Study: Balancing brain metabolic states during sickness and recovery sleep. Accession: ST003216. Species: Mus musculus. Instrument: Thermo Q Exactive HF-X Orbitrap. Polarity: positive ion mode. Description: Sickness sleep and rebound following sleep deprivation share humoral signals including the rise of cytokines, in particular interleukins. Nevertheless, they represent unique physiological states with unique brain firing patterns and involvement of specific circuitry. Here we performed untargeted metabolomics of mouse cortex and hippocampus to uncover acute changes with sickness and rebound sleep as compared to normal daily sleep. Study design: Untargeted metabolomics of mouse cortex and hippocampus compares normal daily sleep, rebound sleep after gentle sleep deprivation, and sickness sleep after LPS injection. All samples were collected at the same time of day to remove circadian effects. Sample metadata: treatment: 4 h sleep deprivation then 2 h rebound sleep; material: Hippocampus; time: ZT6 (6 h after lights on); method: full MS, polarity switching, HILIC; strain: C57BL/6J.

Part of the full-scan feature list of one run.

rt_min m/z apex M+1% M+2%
8.09 122.0812 7.4e6 4 -
8.11 310.1129 3.6e7 10 2
8.11 274.0919 2.6e7 10 1
8.11 292.1024 1.3e7 11 1
8.11 332.0948 1.0e7 10 2
8.11 194.0846 7.1e6 - -
8.14 349.1173 7.5e6 - -
8.20 88.0757 8.5e6 - -
8.26 120.0655 1.1e7 - -
8.26 192.0502 7.0e6 - -
8.28 114.0914 9.8e6 - -
8.29 104.0706 3.3e7 5 -
8.29 171.1128 7.8e6 - -
8.31 125.0759 1.3e7 - -
8.33 149.0233 7.6e6 - -
8.37 177.0393 1.1e7 6 -
8.37 114.0913 9.6e6 - -
8.37 194.0845 7.7e6 - -
8.37 214.0907 7.4e6 7 -
8.39 120.0655 2.0e8 5 1
8.39 126.0219 3.6e7 - -
8.39 102.0549 2.1e7 4 -
8.39 74.0600 9.4e6 4 -
8.41 125.0760 4.7e7 - -
8.41 104.0705 2.3e7 - -
8.43 177.0393 7.4e6 8 -
8.44 88.0756 7.7e6 - -
8.44 118.0862 6.6e6 - -
8.46 258.1098 6.7e8 - -
8.50 104.1069 4.1e7 - -
8.54 126.0219 8.8e8 2 5
8.56 143.0485 3.8e7 2 -
8.56 258.1000 1.2e7 - -
8.56 501.0653 1.1e7 - -
8.57 126.0219 9.6e8 2 4
8.57 251.0365 1.2e8 4 9
8.57 124.9999 1.1e7 6 -
8.57 626.0798 1.0e7 17 22
8.57 376.0508 9.4e6 11 11
8.57 127.0212 7.4e6 - -
8.59 258.1098 3.5e9 9 1
8.59 132.0767 2.1e8 - -
8.59 184.0733 2.8e7 - -
8.59 262.1026 1.8e7 19 -
8.59 362.0833 1.7e7 - -
8.59 284.1061 1.4e7 9 -
8.59 167.0484 1.3e7 - -
8.59 515.2122 8.5e6 19 -
8.61 259.1071 7.8e6 - -
8.63 104.1069 7.2e7 5 -
8.63 258.1034 2.0e7 - -
8.63 133.0736 1.2e7 - -
8.63 132.0645 9.7e6 - -
8.65 132.0886 1.8e7 - -
8.65 389.1789 1.2e7 11 -
8.67 132.0720 1.6e7 - -
8.70 132.0766 5.7e9 5 -
8.74 90.0549 8.1e7 3 -
8.74 114.0661 3.1e7 4 -
8.76 132.0765 7.3e9 4 1
8.76 133.0798 3.5e8 11 1
8.76 263.1459 2.2e8 7 1
8.76 133.0736 8.2e7 5 -
8.78 479.1390 8.0e6 - -
8.80 348.0698 2.1e8 11 1
8.80 132.0881 3.6e7 - -
8.80 132.0726 3.0e7 - -
8.80 132.0840 1.1e7 - -
8.80 132.0688 9.6e6 - -
8.82 132.0736 5.1e7 - -
8.82 133.0824 7.4e6 - -
8.82 132.1046 6.8e6 - -
8.83 136.0616 7.6e6 - -
8.87 132.0765 5.3e9 - -
8.87 129.0658 9.8e7 5 -
8.87 212.0948 3.1e7 - -
8.89 147.0762 2.1e8 - -
8.89 130.0498 8.0e7 - -
8.91 217.1292 9.6e6 14 -
8.95 308.0905 5.1e8 11 4
8.95 84.0443 1.0e8 - -
8.95 212.0948 5.9e7 - -
8.95 332.5612 5.7e7 22 -
8.95 664.1153 5.5e7 21 6
8.95 148.0732 1.1e7 - -
8.95 179.0483 8.2e6 - -
8.95 123.0552 8.1e6 - -
8.95 615.1737 7.3e6 19 -
8.96 147.0901 1.4e7 - -
8.98 84.0443 2.1e8 - -
8.98 148.0793 1.4e8 13 1
8.98 148.0602 6.4e7 - -
8.98 102.0548 1.2e7 - -
9.00 171.0763 1.6e7 8 -
9.02 147.0763 2.4e9 0 1
9.02 130.0498 1.1e9 0 1
9.02 148.0794 1.5e8 10 1
9.02 131.0531 6.3e7 10 -
9.02 101.0709 2.2e7 7 -
9.02 293.1450 9.8e6 14 -
9.04 148.0602 4.4e8 - -
9.04 104.0705 3.8e7 - -
9.06 84.0443 2.2e8 5 -
9.06 131.0532 5.7e7 11 12
9.06 158.1538 1.8e7 - -
9.06 147.0718 7.1e6 - -
9.08 86.0599 3.1e7 - -
9.08 101.0709 1.9e7 8 -
9.08 190.0708 1.5e7 7 -
9.08 146.0925 7.6e6 - -
9.08 184.0730 6.7e6 - -
9.09 84.0443 2.2e8 5 -
9.09 87.0440 4.3e7 - -
9.09 146.1177 1.4e7 - -
9.11 104.0705 6.1e8 - -
9.11 149.0636 7.0e7 2 1
9.11 102.0549 4.1e7 4 15
9.11 150.0645 9.4e6 10 -
9.11 148.0748 7.8e6 - -
9.13 148.0459 8.0e6 - -
9.15 86.0600 1.5e8 4 -
9.17 104.0705 9.9e8 5 1
9.17 87.0440 1.3e8 4 1
9.17 69.0335 1.4e7 5 -
9.17 148.0625 1.3e7 10 -
9.19 104.0705 1.0e9 5 1
9.19 86.0600 1.5e8 4 -
9.19 146.1176 7.0e7 6 -
9.19 158.1539 4.9e7 - -
9.22 184.0524 7.4e6 - -
9.24 104.0705 6.5e8 - -
9.24 87.0440 1.0e8 - -
9.24 367.1389 3.3e7 9 -
9.24 176.1029 1.1e7 7 -
9.26 184.0732 1.2e9 6 1
9.26 134.0447 8.9e7 - -
9.26 147.0764 3.8e7 - -
9.28 158.0447 1.2e8 - -
9.28 177.0586 4.5e7 - -
9.28 88.0393 4.5e7 - -
9.28 124.9998 6.9e6 - -
9.30 216.0630 6.9e7 - -
9.30 162.0760 2.4e7 7 -
9.32 227.1136 1.1e7 - -
9.34 176.0553 9.9e8 7 1
9.34 135.0481 2.0e7 17 -
9.34 74.0236 9.8e6 - -
9.34 198.0372 8.7e6 - -
9.34 431.1185 8.6e6 13 -
9.35 216.0631 1.1e8 5 1
9.35 106.0499 8.9e7 3 1
9.35 88.0393 7.2e7 3 -
9.35 116.0342 1.7e7 3 -
9.35 76.0393 1.5e7 - -
9.37 134.0447 5.0e8 0 1
9.37 309.0926 2.4e7 9 -
9.37 281.0977 1.2e7 7 -
9.37 165.0880 1.0e7 - -
9.37 159.0481 1.0e7 - -
9.37 176.0360 6.8e6 6 -
9.39 106.0498 8.9e7 3 1
9.39 135.0481 2.2e7 16 -
9.41 227.1137 5.1e7 8 -
9.45 135.0481 1.2e7 - -
9.47 132.0768 4.4e7 - -
9.47 118.0611 3.2e7 3 -
9.47 147.0764 3.1e7 - -
9.47 156.0768 2.4e7 - -
9.47 165.0880 1.9e7 - -
9.47 262.0504 9.5e6 - -
9.50 118.0611 3.2e7 3 -
9.50 149.0233 6.7e6 - -
9.52 173.0210 1.4e7 2 -
9.52 114.0913 9.5e6 - -
9.52 98.9841 7.9e6 - -
9.56 176.1029 3.6e7 7 1
9.56 159.0764 1.5e7 6 -
9.58 489.1142 2.7e7 14 3
9.58 276.1188 2.0e7 10 1
9.58 325.0428 1.7e7 9 1
9.58 245.0608 7.1e6 15 -
9.65 560.0785 3.2e7 15 4
9.69 241.1294 9.3e7 11 -
9.69 156.0768 7.8e7 6 1
9.69 110.0713 2.4e7 5 -
9.71 88.0757 8.2e6 - -
9.76 212.0432 6.7e7 4 1
9.76 149.0233 7.0e6 - -
9.78 232.1291 2.2e7 9 -
9.84 428.0362 8.7e7 11 2
9.84 142.0264 1.4e7 - -
9.88 212.0950 1.0e8 8 -
9.88 399.1440 2.0e7 14 4
9.88 349.0539 9.8e6 9 -
9.88 137.0458 8.7e6 5 -
9.88 569.0551 8.1e6 11 4
9.90 147.0764 1.4e7 - -
9.90 88.0756 8.1e6 - -
9.95 142.0263 1.0e8 2 1
9.95 283.0450 2.1e7 4 1
